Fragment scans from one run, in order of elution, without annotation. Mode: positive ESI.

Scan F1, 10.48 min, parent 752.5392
129.0535 6 | 171.1107 9 | 184.0688 100 | 185.0716 16 | 186.0725 7 | 203.1725 7 | 294.3076 12 | 307.2906 12 | 361.2625 44 | 362.2647 14 | 363.2770 22 | 364.2773 9 | 392.2817 12 | 577.5027 14 | 608.5437 6 | 613.5361 10 | 614.5322 6 | 749.6050 6

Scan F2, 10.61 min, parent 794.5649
124.9943 3 | 146.9758 3 | 155.0012 2 | 184.0647 100 | 185.0670 6 | 186.0692 2 | 222.0826 3 | 247.2279 2 | 267.2525 2 | 369.3272 3 | 604.5012 2 | 605.5163 12 | 606.5238 23 | 607.5274 7 | 608.5294 4 | 655.5318 12 | 656.5419 6 | 794.5637 6

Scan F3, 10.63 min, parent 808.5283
124.9910 3 | 146.9727 34 | 184.0613 100 | 185.0639 3 | 466.2064 2 | 603.4913 10 | 604.4966 6 | 625.4736 23 | 626.4766 11 | 627.4806 3 | 749.4570 22 | 750.4601 9 | 751.4626 4 | 808.5269 29

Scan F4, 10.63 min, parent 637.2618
147.1071 5 | 159.0698 2 | 167.0275 2 | 184.0623 4 | 227.0347 3 | 241.1792 2 | 266.2548 2 | 271.1879 3 | 295.0894 2 | 313.1010 2 | 369.1585 2 | 393.0592 2 | 449.1183 26 | 450.1234 6 | 451.1200 2 | 581.2014 10 | 582.2108 3 | 637.2625 100

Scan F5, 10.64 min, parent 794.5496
124.9911 2 | 146.9721 4 | 153.1157 3 | 184.0613 100 | 185.0627 5 | 186.0655 2 | 265.2332 4 | 340.2689 2 | 369.3096 2 | 605.5099 10 | 606.5112 19 | 607.5162 9 | 613.4653 2 | 655.5198 11 | 656.5253 2 | 794.5552 5

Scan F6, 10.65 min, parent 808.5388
124.9924 3 | 146.9742 57 | 147.9781 2 | 184.0636 100 | 185.0669 4 | 465.2133 2 | 603.5009 15 | 604.5026 8 | 625.4822 31 | 626.4861 13 | 627.4916 4 | 749.4670 22 | 750.4713 14 | 751.4774 4 | 808.5393 31

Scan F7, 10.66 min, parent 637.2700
147.1082 8 | 189.1458 4 | 215.1290 4 | 239.0361 6 | 253.1856 4 | 271.1944 4 | 272.2128 3 | 283.0899 4 | 351.1494 4 | 362.1906 3 | 369.1629 4 | 393.0655 4 | 449.1246 40 | 450.1256 7 | 581.2133 20 | 582.2219 8 | 635.3585 4 | 637.2693 100

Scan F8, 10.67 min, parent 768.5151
120.9623 18 | 146.9739 64 | 163.9990 45 | 184.0637 100 | 339.2731 16 | 341.2891 24 | 361.2575 31 | 565.5248 20 | 605.5155 21 | 606.5115 24 | 627.4993 32 | 628.4958 17 | 629.5122 25 | 630.5168 22 | 707.4604 25 | 708.4601 17 | 709.4711 30 | 711.4883 21

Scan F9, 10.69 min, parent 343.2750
104.1084 6 | 110.0919 6 | 118.9608 6 | 119.0560 6 | 124.9962 24 | 166.0675 7 | 170.1875 7 | 173.0598 7 | 180.0906 7 | 184.0673 100 | 185.0673 10 | 189.0555 9 | 228.1873 6 | 264.2617 53 | 264.3146 7 | 265.2667 24 | 266.2697 6 | 267.0783 8

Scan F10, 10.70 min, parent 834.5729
123.1111 6 | 146.9772 36 | 184.0674 100 | 185.0698 13 | 341.2888 6 | 629.5241 10 | 630.5271 6 | 651.5142 41 | 652.5134 19 | 652.5818 7 | 773.4886 6 | 774.5089 7 | 774.5498 6 | 775.4980 24 | 776.5035 21 | 776.5668 9 | 777.5720 8 | 834.5685 29

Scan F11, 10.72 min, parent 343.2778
96.0729 3 | 98.9808 5 | 107.0839 5 | 124.9979 21 | 136.1040 4 | 180.9814 5 | 184.0690 100 | 185.0730 7 | 201.0737 4 | 240.2283 6 | 257.0700 4 | 264.2631 53 | 264.3172 4 | 265.2650 14 | 266.2717 7 | 267.2656 5 | 286.2437 4 | 301.1597 3

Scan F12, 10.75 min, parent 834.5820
146.9796 47 | 166.0612 7 | 184.0705 100 | 185.0732 13 | 520.4974 7 | 629.5369 20 | 649.5004 8 | 651.5202 32 | 652.5219 20 | 652.5865 12 | 653.5361 9 | 653.5928 6 | 774.5730 8 | 775.5077 35 | 776.5110 10 | 776.5788 20 | 832.5674 7 | 834.5814 47

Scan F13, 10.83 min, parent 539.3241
117.0962 8 | 169.0302 9 | 184.0743 20 | 214.1394 8 | 221.0296 8 | 233.9530 9 | 237.0614 8 | 264.2704 17 | 290.1609 12 | 302.1535 9 | 319.1827 10 | 368.7570 8 | 370.2357 9 | 371.2653 9 | 378.7561 9 | 387.7488 8 | 503.5004 9 | 539.3214 100

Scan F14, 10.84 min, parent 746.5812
109.1029 4 | 111.1191 3 | 121.1038 3 | 123.1193 3 | 125.0024 3 | 184.0764 100 | 185.0789 7 | 265.2566 7 | 267.2720 5 | 308.2997 6 | 310.3133 3 | 339.2946 4 | 341.3091 4 | 603.5398 5 | 604.5486 3 | 605.5588 80 | 606.5616 40 | 607.5641 8

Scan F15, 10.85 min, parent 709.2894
104.1105 4 | 104.9688 2 | 125.0030 11 | 157.1172 3 | 166.0612 3 | 184.0767 100 | 185.0801 24 | 186.0807 21 | 187.0852 5 | 188.0869 2 | 221.1839 2 | 389.1529 2 | 577.1794 3 | 649.3818 2 | 689.3148 4 | 706.4924 3 | 706.6115 3 | 709.2881 36

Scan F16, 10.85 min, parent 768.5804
109.1083 13 | 120.9681 26 | 146.9839 46 | 164.0112 40 | 184.0774 100 | 279.2720 13 | 542.4910 15 | 605.5587 11 | 627.5385 61 | 628.5414 19 | 629.5548 20 | 630.5569 13 | 709.5226 28 | 710.5271 20 | 711.5365 15 | 712.5433 13 | 725.5289 15 | 768.5838 30

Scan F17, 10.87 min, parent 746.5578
95.0859 3 | 109.1001 2 | 121.0994 2 | 124.9972 3 | 135.1151 2 | 184.0707 100 | 185.0728 4 | 265.2476 6 | 267.2624 5 | 308.2893 7 | 339.2841 3 | 341.3004 3 | 603.5246 6 | 604.5281 2 | 605.5403 87 | 606.5428 40 | 607.5461 9

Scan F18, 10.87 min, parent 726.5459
146.9795 25 | 184.0697 33 | 185.0757 8 | 247.2292 7 | 294.3172 7 | 307.2975 9 | 337.2673 22 | 339.2853 11 | 392.2807 9 | 520.5087 9 | 542.4805 100 | 543.4842 32 | 544.4845 15 | 587.5292 10 | 666.4702 73 | 667.4717 42 | 668.4771 8 | 726.5480 20

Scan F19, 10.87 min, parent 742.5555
95.0851 3 | 109.1015 5 | 146.9805 8 | 149.1293 3 | 184.0704 100 | 265.2457 8 | 267.2650 6 | 308.2916 4 | 339.2826 8 | 341.2957 6 | 537.5131 4 | 603.5247 19 | 604.5305 6 | 605.5389 98 | 606.5410 7 | 683.4855 9 | 684.4858 5 | 742.5605 6

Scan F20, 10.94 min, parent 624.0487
331.9597 2 | 393.9793 4 | 413.9867 3 | 415.9814 3 | 455.9970 3 | 476.0034 4 | 477.9992 7 | 540.0177 12 | 541.0220 3 | 558.0298 5 | 622.0436 100 | 624.0493 3

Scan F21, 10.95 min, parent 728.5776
95.0896 5 | 107.0885 6 | 146.9840 10 | 184.0789 100 | 185.0832 8 | 263.2386 9 | 307.3075 7 | 337.2819 37 | 338.2832 10 | 339.2976 18 | 340.3036 6 | 542.5046 27 | 543.5035 7 | 544.5149 6 | 666.4944 13 | 667.5040 5 | 725.5690 6 | 726.5777 6

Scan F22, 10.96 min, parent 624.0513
331.9624 2 | 351.9696 2 | 393.9818 5 | 415.9828 3 | 455.9987 3 | 476.0047 3 | 478.0015 6 | 540.0189 16 | 558.0312 4 | 622.0451 100 | 624.0493 2

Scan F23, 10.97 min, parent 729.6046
146.9869 5 | 184.0783 100 | 185.0805 8 | 307.3104 3 | 337.2826 12 | 338.2827 4 | 339.2997 12 | 340.3022 3 | 392.3060 3 | 543.5067 3 | 544.5216 5 | 587.5526 3 | 589.5663 3 | 590.5679 3 | 667.5037 3 | 668.5117 4 | 669.5169 3 | 727.5999 4

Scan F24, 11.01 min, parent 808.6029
146.9858 18 | 184.0786 100 | 185.0821 3 | 603.5522 6 | 625.5322 10 | 626.5364 3 | 627.5444 2 | 749.5270 9 | 750.5338 4 | 808.6021 11

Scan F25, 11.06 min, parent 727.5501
146.9776 58 | 184.0675 100 | 185.0722 6 | 337.2636 13 | 338.2645 6 | 339.2737 5 | 392.2740 8 | 522.5073 6 | 542.4749 9 | 543.4201 8 | 544.4897 55 | 545.4925 22 | 546.4967 8 | 666.4625 6 | 668.4797 61 | 669.4822 26 | 670.4844 6 | 727.5492 50

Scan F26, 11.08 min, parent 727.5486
146.9777 70 | 147.9826 7 | 184.0681 100 | 337.2644 19 | 338.2641 11 | 339.2785 16 | 522.5071 13 | 523.5137 7 | 542.4706 12 | 543.4727 7 | 544.4890 87 | 545.4925 35 | 546.4975 8 | 667.4140 7 | 668.4757 83 | 669.4817 36 | 670.4839 11 | 727.5469 56

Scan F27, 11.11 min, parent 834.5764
146.9785 22 | 184.0687 100 | 185.0726 9 | 450.2152 3 | 561.3313 5 | 575.4862 9 | 629.5307 5 | 630.5374 4 | 649.4967 5 | 651.5160 37 | 652.5132 11 | 653.5336 5 | 654.5996 4 | 775.5023 21 | 776.5034 8 | 776.5637 3 | 832.5589 3 | 834.5746 25

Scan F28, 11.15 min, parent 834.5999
146.9818 31 | 184.0738 100 | 185.0788 15 | 575.5007 7 | 629.5526 7 | 630.5590 5 | 647.5947 4 | 649.5192 5 | 651.5314 24 | 652.5352 14 | 652.5997 6 | 653.5466 7 | 687.4822 5 | 775.5275 15 | 776.5298 9 | 776.5958 5 | 777.5997 5 | 834.5986 22

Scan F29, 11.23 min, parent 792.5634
109.1014 5 | 124.9994 3 | 135.1164 3 | 146.9838 2 | 184.0731 80 | 185.0772 9 | 186.0781 4 | 265.2525 7 | 267.2668 8 | 339.2867 6 | 341.3044 8 | 352.2826 9 | 604.5337 3 | 605.5480 100 | 606.5516 44 | 606.6156 2 | 607.5560 9 | 613.5275 2

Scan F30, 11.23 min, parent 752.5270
146.9803 13 | 184.0726 100 | 185.0761 13 | 186.0774 5 | 361.2716 7 | 363.2907 6 | 364.2868 3 | 392.2899 4 | 547.4710 6 | 548.4761 3 | 569.4552 11 | 570.4584 4 | 571.4549 3 | 607.5562 4 | 608.5574 3 | 693.4483 6 | 694.4472 3 | 749.6059 4

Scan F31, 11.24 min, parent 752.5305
125.0000 4 | 146.9836 20 | 184.0753 100 | 185.0791 12 | 186.0797 4 | 203.1791 3 | 361.2784 13 | 363.2906 6 | 392.2973 6 | 393.2977 3 | 547.4755 5 | 569.4584 14 | 570.4625 6 | 608.5676 3 | 693.4509 11 | 694.4586 4 | 749.6171 3 | 752.5209 15

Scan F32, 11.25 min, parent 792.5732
95.0871 3 | 109.1025 5 | 125.0032 4 | 135.1192 3 | 184.0753 92 | 185.0774 11 | 247.2436 4 | 265.2555 9 | 267.2711 4 | 339.2937 8 | 341.3092 5 | 352.2896 9 | 354.3051 3 | 604.5436 5 | 605.5562 100 | 605.6304 4 | 606.5587 54 | 607.5615 17

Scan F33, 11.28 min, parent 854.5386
146.9825 55 | 184.0703 100 | 185.0767 14 | 246.0829 17 | 283.0146 15 | 304.0888 27 | 339.2858 16 | 374.1667 17 | 388.1852 19 | 433.1797 16 | 472.1969 15 | 513.3520 18 | 515.3605 14 | 526.3073 13 | 596.3207 14 | 626.4785 14 | 697.4338 15 | 709.4445 15

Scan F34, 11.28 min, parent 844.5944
121.0991 5 | 137.1290 7 | 146.9789 10 | 152.0321 6 | 184.0712 100 | 185.0726 6 | 321.3074 7 | 352.2787 16 | 605.5378 9 | 655.5544 6 | 656.5552 6 | 659.5862 43 | 660.5857 19 | 661.6025 26 | 661.6967 7 | 662.6082 8 | 783.5261 6 | 786.5667 6

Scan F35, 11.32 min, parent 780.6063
146.9855 25 | 184.0784 100 | 185.0802 7 | 294.3232 7 | 307.3071 5 | 389.3147 50 | 390.3179 14 | 391.3195 6 | 392.3049 8 | 575.5148 5 | 577.5302 5 | 597.5017 5 | 598.4958 5 | 599.5155 8 | 639.5831 6 | 640.5915 5 | 721.4950 6 | 722.4940 5

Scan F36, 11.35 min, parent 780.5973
125.0010 6 | 146.9840 28 | 184.0762 100 | 185.0794 6 | 264.2700 5 | 274.0966 4 | 294.3186 6 | 307.3011 7 | 389.3090 52 | 390.3127 13 | 391.3182 4 | 392.2990 12 | 577.5229 4 | 597.4987 5 | 599.5082 8 | 639.5757 6 | 640.5735 5 | 723.5037 6

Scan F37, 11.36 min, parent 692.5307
109.0669 8 | 125.0008 12 | 164.1100 8 | 181.0856 7 | 184.0760 100 | 185.0790 17 | 247.1382 8 | 308.3401 8 | 309.9337 7 | 367.1615 8 | 399.1099 7 | 408.0267 7 | 505.1646 8 | 506.6624 8 | 541.0111 7 | 547.4709 7 | 623.3334 9 | 692.5327 10

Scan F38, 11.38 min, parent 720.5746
124.9970 2 | 184.0696 100 | 185.0722 12 | 266.2766 4 | 284.2884 4 | 538.5098 12 | 539.5143 5 | 556.5184 4 | 557.5252 2 | 720.5739 4

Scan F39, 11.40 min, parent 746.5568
184.0679 100 | 185.0706 7 | 265.2437 2 | 267.2590 2 | 308.2840 2 | 339.2778 2 | 603.5132 3 | 605.5304 33 | 606.5330 13 | 607.5377 4

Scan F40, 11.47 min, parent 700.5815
125.0038 7 | 135.1208 4 | 184.0762 100 | 185.0786 5 | 252.2742 8 | 256.2627 5 | 264.2726 66 | 265.2744 20 | 282.2827 12 | 283.2867 4 | 340.3033 4 | 490.5012 4 | 502.5055 6 | 504.5055 3 | 520.5202 12 | 659.2776 4 | 682.5698 6 | 683.5741 4

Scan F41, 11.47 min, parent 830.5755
146.9831 15 | 147.1257 2 | 168.0705 3 | 184.0765 100 | 185.0798 10 | 222.0897 3 | 240.1052 2 | 354.1351 2 | 416.2188 2 | 517.3871 3 | 518.3994 3 | 533.3821 4 | 627.5359 2 | 641.3922 2 | 651.5403 7 | 773.5248 2 | 775.5341 4 | 830.5718 4

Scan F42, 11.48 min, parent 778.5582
121.1054 3 | 146.9863 40 | 184.0786 100 | 185.0816 8 | 361.2796 3 | 389.3142 29 | 390.3206 7 | 392.3039 5 | 573.5033 11 | 574.5124 7 | 595.4865 28 | 596.4871 13 | 597.4992 5 | 639.5898 3 | 719.4838 23 | 720.4855 9 | 721.4974 7 | 778.5579 28

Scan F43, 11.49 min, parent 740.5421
109.1040 5 | 123.1212 8 | 137.1344 5 | 146.9846 17 | 184.0777 32 | 263.2419 15 | 264.2450 7 | 306.2870 10 | 337.2874 10 | 558.4745 6 | 599.5204 100 | 600.5204 39 | 601.5286 16 | 603.5503 16 | 605.5660 7 | 681.4747 6 | 682.5317 7 | 683.5167 8

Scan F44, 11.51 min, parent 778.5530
125.0048 4 | 135.1196 4 | 146.9854 42 | 184.0779 100 | 185.0815 13 | 237.2272 4 | 389.3137 31 | 390.3178 6 | 392.3004 5 | 573.4982 14 | 574.5018 5 | 595.4828 28 | 596.4860 11 | 597.4918 11 | 719.4770 18 | 720.4825 8 | 721.4894 5 | 778.5524 26

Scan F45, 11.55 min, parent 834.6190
125.0013 4 | 146.9862 26 | 184.0779 100 | 184.1102 7 | 376.1220 6 | 493.3958 5 | 605.5653 5 | 629.5714 9 | 630.5716 6 | 649.5309 6 | 651.5470 27 | 652.5536 8 | 652.6285 4 | 653.5648 8 | 775.5480 14 | 776.6110 4 | 777.6251 4 | 834.6204 18

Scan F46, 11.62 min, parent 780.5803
119.0869 6 | 146.9816 43 | 184.0730 100 | 185.0769 5 | 203.1786 5 | 307.2977 6 | 361.2714 8 | 389.3028 54 | 390.3074 12 | 392.2910 14 | 573.4859 5 | 595.4693 15 | 596.4749 6 | 597.4778 7 | 599.4996 6 | 719.4575 13 | 721.4736 9 | 778.5288 15

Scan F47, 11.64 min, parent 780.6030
146.9863 19 | 184.0783 100 | 185.0813 5 | 307.3091 4 | 361.2841 4 | 389.3146 28 | 390.3178 9 | 392.3007 7 | 575.5181 5 | 595.4850 9 | 597.4963 5 | 599.5126 6 | 639.5822 5 | 719.4803 7 | 721.4966 4 | 722.4948 4 | 723.5027 3 | 778.5543 7

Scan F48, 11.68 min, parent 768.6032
120.9676 4 | 146.9852 28 | 164.0121 10 | 184.0782 100 | 185.0824 5 | 563.5562 7 | 564.5491 4 | 585.5361 8 | 605.5688 7 | 627.5488 10 | 628.5557 7 | 629.5648 5 | 631.5837 11 | 709.5306 30 | 710.5340 14 | 711.5442 7 | 725.5422 5 | 768.6041 29

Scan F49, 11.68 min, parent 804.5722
125.0039 3 | 146.9858 20 | 184.0785 100 | 185.0816 6 | 222.0941 3 | 599.5157 5 | 621.4999 15 | 622.5032 6 | 623.5106 3 | 745.4964 8 | 746.4993 4 | 747.5022 2 | 804.5693 11

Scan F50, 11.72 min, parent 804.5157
124.9946 3 | 146.9758 32 | 184.0655 100 | 185.0694 5 | 222.0781 3 | 263.2264 3 | 465.2190 3 | 599.4763 7 | 600.4810 4 | 621.4573 28 | 622.4606 14 | 623.4682 3 | 625.4904 2 | 745.4444 23 | 746.4501 7 | 747.4530 3 | 804.5157 31

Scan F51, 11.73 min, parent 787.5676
124.9949 2 | 184.0660 100 | 185.0691 11 | 186.0709 3 | 603.5081 3 | 605.5232 16 | 606.5288 4

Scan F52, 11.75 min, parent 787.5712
124.9949 2 | 184.0663 100 | 185.0689 11 | 186.0700 4 | 603.5093 3 | 605.5252 19 | 606.5252 5

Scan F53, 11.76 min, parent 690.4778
95.0823 8 | 109.0965 4 | 121.0962 6 | 123.1140 4 | 135.1123 6 | 137.1300 5 | 184.0652 11 | 219.2051 5 | 237.2120 7 | 239.2239 5 | 280.2505 8 | 282.2688 6 | 311.2439 4 | 313.2593 8 | 549.4645 100 | 549.7828 3 | 550.4672 44 | 551.4733 14

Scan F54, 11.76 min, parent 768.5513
146.9763 34 | 164.0016 6 | 184.0661 100 | 185.0694 8 | 563.5158 12 | 583.4437 14 | 584.4517 8 | 624.4788 11 | 625.4883 13 | 626.4962 7 | 627.5063 9 | 628.5028 6 | 631.5406 12 | 707.4288 9 | 709.4830 29 | 710.4861 14 | 766.5021 19 | 768.5597 24

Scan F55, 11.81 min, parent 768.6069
146.9869 37 | 164.0119 8 | 184.0794 100 | 185.0837 9 | 561.5031 7 | 563.5547 16 | 583.4869 14 | 584.4891 9 | 625.5399 11 | 626.5428 12 | 627.5496 19 | 628.5554 11 | 631.5840 10 | 707.4861 9 | 709.5382 27 | 710.5360 8 | 766.5568 11 | 768.6088 20

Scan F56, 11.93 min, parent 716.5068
95.0838 3 | 121.0998 4 | 123.1143 4 | 135.1143 3 | 137.1288 4 | 149.1318 3 | 184.0693 33 | 219.2056 3 | 239.2340 4 | 263.2286 6 | 265.2452 5 | 306.2740 5 | 308.2863 3 | 339.2817 5 | 575.4891 100 | 575.5656 4 | 576.4930 34 | 577.4969 14

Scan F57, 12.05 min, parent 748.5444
121.1055 3 | 125.0031 2 | 184.0775 100 | 185.0814 9 | 266.2894 4 | 279.2753 4 | 339.2970 3 | 361.2809 2 | 364.2695 11 | 365.2733 3 | 385.2828 39 | 386.2854 10 | 604.5508 4 | 605.5634 21 | 606.5654 11 | 607.5219 3 | 607.5609 3 | 746.6206 3

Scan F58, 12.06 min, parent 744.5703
95.0870 2 | 109.1060 3 | 125.0021 3 | 184.0778 100 | 185.0811 5 | 265.2578 3 | 267.2726 2 | 279.2724 3 | 308.3026 3 | 339.2990 3 | 364.2687 3 | 385.2813 19 | 601.5321 8 | 602.5342 3 | 603.5482 13 | 604.5492 4 | 605.5617 25 | 606.5656 8

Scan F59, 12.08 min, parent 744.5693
95.0876 3 | 121.1043 4 | 125.0045 5 | 135.1190 3 | 184.0778 100 | 185.0813 6 | 263.2426 3 | 265.2581 8 | 267.2748 2 | 308.3010 4 | 339.2976 4 | 385.2836 14 | 601.5333 30 | 602.5353 12 | 603.5467 18 | 604.5515 8 | 605.5623 34 | 606.5667 11

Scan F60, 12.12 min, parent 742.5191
95.0826 3 | 109.0985 4 | 121.0981 3 | 135.1138 4 | 137.1280 4 | 149.1295 3 | 184.0689 36 | 263.2308 7 | 265.2445 7 | 306.2708 5 | 308.2855 4 | 337.2653 5 | 339.2794 5 | 601.5034 100 | 602.5064 38 | 603.5150 22 | 604.5175 7 | 605.5331 11

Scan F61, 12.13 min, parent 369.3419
91.0510 18 | 95.0843 24 | 105.0690 50 | 107.0830 38 | 109.0977 34 | 119.0825 65 | 121.0987 31 | 133.0976 32 | 135.1138 63 | 145.0972 25 | 147.1132 94 | 148.1154 26 | 149.1294 40 | 161.1292 100 | 175.1427 30 | 187.1417 18 | 215.1735 30 | 369.3427 41

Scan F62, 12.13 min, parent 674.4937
109.0996 4 | 121.0986 4 | 135.1138 6 | 149.1291 5 | 184.0682 10 | 237.2131 8 | 266.2776 13 | 279.2612 14 | 280.2574 7 | 311.2502 100 | 311.2968 5 | 312.2517 25 | 313.2549 3 | 364.2509 15 | 365.2542 6 | 533.4771 8 | 534.4794 5 | 535.4911 5

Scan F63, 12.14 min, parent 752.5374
131.0827 11 | 135.1121 12 | 146.9785 55 | 184.0685 100 | 185.0698 20 | 307.2931 21 | 361.2643 86 | 362.2682 26 | 363.2819 16 | 385.2606 15 | 386.2642 23 | 392.2783 22 | 549.4757 18 | 550.4785 11 | 571.4523 28 | 609.5081 19 | 610.5084 14 | 695.4409 26

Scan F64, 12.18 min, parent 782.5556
146.9797 17 | 184.0707 100 | 185.0740 5 | 361.2679 2 | 575.4933 5 | 597.4747 9 | 598.4779 5 | 721.4656 8 | 722.4695 4 | 780.5370 14 | 782.5535 6

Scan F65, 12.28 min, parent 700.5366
95.0871 2 | 121.1036 5 | 135.1186 3 | 184.0763 2 | 263.2404 4 | 266.2878 9 | 279.2708 10 | 280.2723 4 | 306.2845 4 | 311.2613 7 | 312.2652 2 | 337.2782 100 | 338.2814 23 | 339.2892 6 | 364.2658 16 | 365.2675 4 | 559.5151 6 | 560.5195 3

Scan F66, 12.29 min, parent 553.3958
54.9652 3 | 55.9273 4 | 167.1000 3 | 191.9859 3 | 216.1427 4 | 263.1996 12 | 264.2034 3 | 264.7206 5 | 298.2695 5 | 312.1755 8 | 313.1835 100 | 314.1883 16 | 314.2355 3 | 315.1837 5 | 341.3098 4 | 484.2484 4 | 529.9252 3 | 553.3983 48

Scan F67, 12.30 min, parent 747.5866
123.1184 3 | 164.0081 4 | 184.0760 100 | 185.0781 4 | 265.2536 4 | 279.2701 3 | 308.3015 3 | 361.2763 7 | 364.2621 3 | 385.2807 3 | 387.2937 11 | 603.5400 9 | 604.5433 6 | 605.4949 3 | 605.5575 26 | 606.5623 13 | 607.5619 5 | 703.4772 4

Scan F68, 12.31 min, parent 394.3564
106.0666 1 | 134.1003 18 | 135.1039 2 | 145.0177 1 | 172.9910 1 | 184.0800 1 | 185.0027 1 | 322.2613 3 | 323.2691 3 | 324.2712 1 | 325.2795 1 | 394.3563 100

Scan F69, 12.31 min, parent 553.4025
263.2036 10 | 273.1501 2 | 312.1835 3 | 313.1882 100 | 314.1888 20 | 315.1872 6 | 316.1937 2 | 553.4018 46

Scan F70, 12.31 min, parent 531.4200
100.0197 7 | 105.0038 100 | 106.0787 5 | 106.9990 8 | 107.0904 5 | 119.0280 6 | 123.0159 6 | 159.0111 11 | 184.0757 5 | 195.0351 7 | 207.1263 7 | 273.1944 9 | 291.2069 9 | 292.2003 5 | 298.1597 5 | 345.2169 21 | 483.4363 6 | 529.3873 6

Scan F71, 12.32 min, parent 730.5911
123.1226 2 | 125.0023 4 | 135.1194 2 | 184.0779 100 | 185.0823 4 | 265.2607 3 | 294.3202 3 | 307.3053 3 | 337.2823 6 | 339.2969 40 | 340.3001 11 | 392.3032 7 | 393.3043 2 | 589.5342 8 | 590.5390 2

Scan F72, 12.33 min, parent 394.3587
106.0915 1 | 117.1408 1 | 119.0775 1 | 126.1499 1 | 133.0959 1 | 134.1009 19 | 135.1033 1 | 173.0181 1 | 184.0755 1 | 281.2225 1 | 282.2301 1 | 313.2125 1 | 322.2622 3 | 323.2703 4 | 323.3201 1 | 324.2696 1 | 336.2739 1 | 394.3581 100

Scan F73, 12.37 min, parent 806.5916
146.9868 93 | 184.0793 100 | 185.0833 5 | 265.2629 5 | 361.2820 6 | 601.5364 27 | 602.5391 9 | 603.5502 5 | 605.5667 9 | 623.5190 54 | 624.5229 23 | 625.5292 10 | 627.5494 7 | 747.5158 47 | 748.5186 26 | 749.5278 7 | 751.5430 12 | 806.5902 55

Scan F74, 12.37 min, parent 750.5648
119.0891 14 | 133.1064 12 | 147.1209 11 | 184.0793 98 | 185.0811 16 | 203.1858 19 | 269.2321 8 | 292.3065 10 | 361.2842 100 | 362.2889 38 | 387.2995 7 | 390.2886 17 | 392.3054 8 | 464.3279 6 | 605.5657 6 | 606.5685 17 | 607.5749 14 | 609.5365 13

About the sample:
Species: Homo sapiens
Mass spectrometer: maXis
Sample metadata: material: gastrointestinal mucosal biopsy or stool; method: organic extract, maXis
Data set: Human dataset
Repository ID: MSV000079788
